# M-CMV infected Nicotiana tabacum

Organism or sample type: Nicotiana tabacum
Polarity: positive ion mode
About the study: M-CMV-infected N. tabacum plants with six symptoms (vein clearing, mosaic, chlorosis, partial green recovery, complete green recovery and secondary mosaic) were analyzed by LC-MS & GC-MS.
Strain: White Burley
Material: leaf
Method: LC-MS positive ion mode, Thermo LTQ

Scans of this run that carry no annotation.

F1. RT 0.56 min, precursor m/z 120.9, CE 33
strong (>30%): 102.7
medium (5-30%): 102.0 121.0

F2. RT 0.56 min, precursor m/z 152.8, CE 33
strong (>30%): 133.8
medium (5-30%): 134.9 124.0
weak (<5%): 125.0 153.0 109.1 135.9 107.9 106.9 110.9

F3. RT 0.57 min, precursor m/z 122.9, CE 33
strong (>30%): 104.9
weak (<5%): 122.9

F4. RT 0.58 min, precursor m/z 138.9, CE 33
strong (>30%): 120.9
medium (5-30%): 139.0 92.8 120.1 110.9 68.9 95.0
weak (<5%): 82.9 108.9 129.6 96.8 93.8 110.1 127.0 98.9 81.1 99.7

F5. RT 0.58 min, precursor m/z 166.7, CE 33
strong (>30%): 148.7
medium (5-30%): 135.0 166.9 121.0 139.0 123.1
weak (<5%): 152.8 138.1 157.0

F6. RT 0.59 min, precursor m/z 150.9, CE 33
strong (>30%): 132.9
medium (5-30%): 150.8
weak (<5%): 132.1 123.0

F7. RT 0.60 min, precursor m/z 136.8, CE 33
strong (>30%): 118.0 136.8 118.9
medium (5-30%): 92.9 109.0 104.0 80.9 107.9 95.0
weak (<5%): 89.8 107.0 90.8 116.1 116.9 88.9 100.9 120.1

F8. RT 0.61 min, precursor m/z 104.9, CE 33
strong (>30%): 86.9 104.9

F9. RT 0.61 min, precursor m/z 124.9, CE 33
strong (>30%): 124.8
medium (5-30%): 106.9 105.8
weak (<5%): 107.9 96.9

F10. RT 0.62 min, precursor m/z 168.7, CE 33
strong (>30%): 122.9
weak (<5%): 141.1

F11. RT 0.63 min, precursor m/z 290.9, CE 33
strong (>30%): 206.9
weak (<5%): 122.8

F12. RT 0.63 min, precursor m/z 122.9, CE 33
strong (>30%): 122.8
weak (<5%): 105.0 95.0

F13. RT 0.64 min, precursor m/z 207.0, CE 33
strong (>30%): 122.9

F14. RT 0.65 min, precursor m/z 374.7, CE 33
strong (>30%): 290.8
weak (<5%): 206.9 301.1

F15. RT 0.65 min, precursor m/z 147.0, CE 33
strong (>30%): 129.9
weak (<5%): 100.9

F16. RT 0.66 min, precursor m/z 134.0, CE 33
strong (>30%): 115.9
medium (5-30%): 87.9 86.8 133.9

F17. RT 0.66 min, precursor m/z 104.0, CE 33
strong (>30%): 103.9

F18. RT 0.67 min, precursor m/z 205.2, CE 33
strong (>30%): 187.0 169.9
medium (5-30%): 186.0 169.2
weak (<5%): 188.1

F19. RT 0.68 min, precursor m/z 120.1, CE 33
strong (>30%): 101.9 73.8 120.0

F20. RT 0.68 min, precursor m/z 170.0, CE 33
strong (>30%): 77.8 151.9 73.9
medium (5-30%): 150.9 141.0 122.9 153.0 134.1 102.0
weak (<5%): 79.0 55.9 89.0 99.8 142.1 124.0 74.9 133.1 170.0

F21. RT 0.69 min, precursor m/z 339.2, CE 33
strong (>30%): 170.1 151.9
medium (5-30%): 169.2 284.2 133.0 151.0 133.9 302.2 303.3 171.1
weak (<5%): 285.1 283.1 101.9 100.9 114.1 301.2 132.1 321.1

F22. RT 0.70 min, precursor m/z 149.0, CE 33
strong (>30%): 129.9
medium (5-30%): 101.9 131.0
weak (<5%): 83.9 102.9

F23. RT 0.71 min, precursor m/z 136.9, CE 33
strong (>30%): 119.0 137.1 90.9
medium (5-30%): 108.8 93.0 118.1 99.9 81.0 94.9 90.2
weak (<5%): 100.9 94.1 95.9 89.0

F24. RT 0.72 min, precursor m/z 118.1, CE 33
strong (>30%): 118.0 100.0
medium (5-30%): 87.0
weak (<5%): 101.0

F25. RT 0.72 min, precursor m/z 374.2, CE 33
strong (>30%): 339.3 338.4
medium (5-30%): 169.9 357.1
weak (<5%): 337.7 356.2 355.5 169.2

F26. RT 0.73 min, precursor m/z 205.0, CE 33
strong (>30%): 187.1 170.1
medium (5-30%): 186.2 169.1
weak (<5%): 188.0 160.1 148.9 130.1 159.1 168.0

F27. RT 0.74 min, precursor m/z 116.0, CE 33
strong (>30%): 115.9 69.8
weak (<5%): 97.0

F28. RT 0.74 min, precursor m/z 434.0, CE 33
strong (>30%): 417.2 255.2 416.5
weak (<5%): 163.1 324.9

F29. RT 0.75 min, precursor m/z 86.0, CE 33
strong (>30%): 86.0
weak (<5%): 85.1

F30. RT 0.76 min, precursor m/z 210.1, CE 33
strong (>30%): 193.1

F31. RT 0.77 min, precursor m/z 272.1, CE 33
strong (>30%): 255.0

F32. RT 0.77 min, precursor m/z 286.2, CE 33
strong (>30%): 124.0
weak (<5%): 251.0 269.2 268.4

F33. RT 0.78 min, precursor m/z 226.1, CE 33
strong (>30%): 124.0
medium (5-30%): 102.8 125.0
weak (<5%): 179.9 85.1 207.2

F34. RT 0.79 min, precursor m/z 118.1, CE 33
strong (>30%): 100.9 117.9
medium (5-30%): 99.9

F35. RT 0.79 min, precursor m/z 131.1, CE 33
strong (>30%): 114.0
medium (5-30%): 131.0
weak (<5%): 113.0 72.0

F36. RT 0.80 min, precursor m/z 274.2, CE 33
strong (>30%): 199.1
medium (5-30%): 200.2
weak (<5%): 145.0 169.0 256.1

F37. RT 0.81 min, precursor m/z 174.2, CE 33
strong (>30%): 128.0
medium (5-30%): 83.9 129.0 112.1 174.1 157.0 69.9
weak (<5%): 156.0 84.9

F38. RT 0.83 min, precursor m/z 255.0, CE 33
strong (>30%): 122.9

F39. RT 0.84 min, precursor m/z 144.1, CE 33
strong (>30%): 83.9 144.1
weak (<5%): 124.9 84.8 126.8 125.9 97.0

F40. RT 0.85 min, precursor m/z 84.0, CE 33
strong (>30%): 83.9

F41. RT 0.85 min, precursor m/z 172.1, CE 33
strong (>30%): 83.9
medium (5-30%): 126.1
weak (<5%): 128.1 152.9 154.9

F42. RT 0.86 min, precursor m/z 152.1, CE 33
strong (>30%): 134.8 123.0
medium (5-30%): 124.1 152.0 133.0
weak (<5%): 109.1 107.1 106.0 88.9 105.0

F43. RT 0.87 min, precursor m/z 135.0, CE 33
strong (>30%): 88.8 106.7
medium (5-30%): 134.9 116.9 116.0 88.0

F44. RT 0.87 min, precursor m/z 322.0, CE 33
strong (>30%): 277.9

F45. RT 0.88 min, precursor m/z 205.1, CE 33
strong (>30%): 187.1
medium (5-30%): 170.0 185.9 169.3 188.0 148.9
weak (<5%): 83.9 184.1 72.0 197.3 168.2

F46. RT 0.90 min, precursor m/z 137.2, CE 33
strong (>30%): 136.0
medium (5-30%): 137.0

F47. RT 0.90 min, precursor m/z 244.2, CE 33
strong (>30%): 83.8 215.1
medium (5-30%): 216.2 227.0
weak (<5%): 84.9 226.1 225.0 81.8

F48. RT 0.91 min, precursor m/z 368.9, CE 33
strong (>30%): 135.9 270.9
medium (5-30%): 270.2
weak (<5%): 350.3

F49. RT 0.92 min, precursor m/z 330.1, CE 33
strong (>30%): 295.0
medium (5-30%): 259.1 313.0 277.0
weak (<5%): 312.4 163.0 241.1 258.5 198.0 217.1 311.1

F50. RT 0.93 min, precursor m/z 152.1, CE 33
strong (>30%): 151.9 135.0 122.9
medium (5-30%): 134.1 123.9 132.9
weak (<5%): 109.0 110.0 136.0 88.9 107.0 125.0 130.9

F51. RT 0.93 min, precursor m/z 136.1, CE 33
strong (>30%): 135.9
medium (5-30%): 88.9
weak (<5%): 106.8 117.9 116.8 90.1 118.9

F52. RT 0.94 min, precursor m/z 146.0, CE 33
strong (>30%): 146.0 127.9 86.8 104.0 129.0
medium (5-30%): 85.9 126.9 60.0
weak (<5%): 111.0 87.9 105.0 99.0 130.1

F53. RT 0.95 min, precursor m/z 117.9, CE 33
strong (>30%): 71.8 117.9

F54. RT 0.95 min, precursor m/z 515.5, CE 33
strong (>30%): 341.4 458.3
medium (5-30%): 497.3 432.4 469.4 342.4 284.2 472.4 258.1 297.3 459.3 498.4 470.4
weak (<5%): 298.3 433.4 484.4 310.1 285.3

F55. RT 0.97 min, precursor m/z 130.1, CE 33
strong (>30%): 130.0
medium (5-30%): 84.8 112.0
weak (<5%): 111.0 83.9 113.0 101.0 82.9

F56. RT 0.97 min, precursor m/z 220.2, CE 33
strong (>30%): 174.0
medium (5-30%): 201.9 170.0 175.1 203.0 187.0 201.1
weak (<5%): 173.1 136.0 188.0 205.0 220.2 191.9 190.9

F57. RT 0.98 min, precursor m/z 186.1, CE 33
strong (>30%): 83.9 142.0
medium (5-30%): 168.0 168.9 167.1 170.0
weak (<5%): 110.0 138.9 151.1 157.1 95.0 143.0 150.1

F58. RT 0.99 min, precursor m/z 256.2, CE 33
strong (>30%): 123.9

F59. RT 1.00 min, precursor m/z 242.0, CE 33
strong (>30%): 224.9
weak (<5%): 163.0

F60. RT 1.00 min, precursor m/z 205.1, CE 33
strong (>30%): 187.1 186.1 169.9
medium (5-30%): 149.0 169.1 188.1
weak (<5%): 159.0 109.0 174.0 177.1 146.1 168.0 135.2 95.0 121.0 158.1

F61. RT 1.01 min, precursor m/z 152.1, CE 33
strong (>30%): 123.0 135.0
medium (5-30%): 132.9 134.1 124.0 152.0 122.0 106.9 89.1 109.0
weak (<5%): 125.1 121.0 106.1 105.0 88.2 115.0 110.0 119.9

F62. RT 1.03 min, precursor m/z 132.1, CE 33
strong (>30%): 132.0
medium (5-30%): 114.1 86.9
weak (<5%): 69.0 112.9 115.1 86.0

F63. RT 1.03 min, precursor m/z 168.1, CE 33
strong (>30%): 149.9
weak (<5%): 122.0 121.1 151.0 148.9

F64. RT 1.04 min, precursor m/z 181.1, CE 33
strong (>30%): 134.0 133.1 162.9
medium (5-30%): 135.0 162.1 132.1
weak (<5%): 164.0 160.8 136.1 153.0 149.1 145.0

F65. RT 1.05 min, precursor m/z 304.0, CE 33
strong (>30%): 286.8
medium (5-30%): 199.2 285.9
weak (<5%): 285.0 110.9

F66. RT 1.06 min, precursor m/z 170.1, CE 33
strong (>30%): 124.0 153.0

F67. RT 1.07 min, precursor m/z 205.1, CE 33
strong (>30%): 187.1 186.1
medium (5-30%): 170.0 149.0 169.1 197.6 188.0
weak (<5%): 177.2 109.0 94.9 168.2 121.1 135.0 174.1

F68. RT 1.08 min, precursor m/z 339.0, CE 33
strong (>30%): 170.0
medium (5-30%): 124.1
weak (<5%): 153.0

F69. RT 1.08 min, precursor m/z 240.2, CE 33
strong (>30%): 197.1 211.1
medium (5-30%): 198.1 212.2
weak (<5%): 223.2 133.2

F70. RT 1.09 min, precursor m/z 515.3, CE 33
strong (>30%): 458.3 341.3 432.4 472.4
medium (5-30%): 497.5 459.3 469.3 342.3 284.3 433.4 295.2 473.4 484.4 297.4 258.1 298.3 470.3 446.4

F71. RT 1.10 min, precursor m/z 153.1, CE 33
strong (>30%): 136.0
medium (5-30%): 107.0

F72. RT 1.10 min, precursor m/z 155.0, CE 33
strong (>30%): 137.0 137.9 107.9
medium (5-30%): 108.9 136.2 106.9

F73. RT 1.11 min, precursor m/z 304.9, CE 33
strong (>30%): 152.9
medium (5-30%): 136.0
weak (<5%): 106.8 286.5

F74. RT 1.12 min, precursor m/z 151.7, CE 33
strong (>30%): 152.0
medium (5-30%): 124.1 122.9 132.9 62.9 134.0 125.1
weak (<5%): 132.2 107.1 105.1
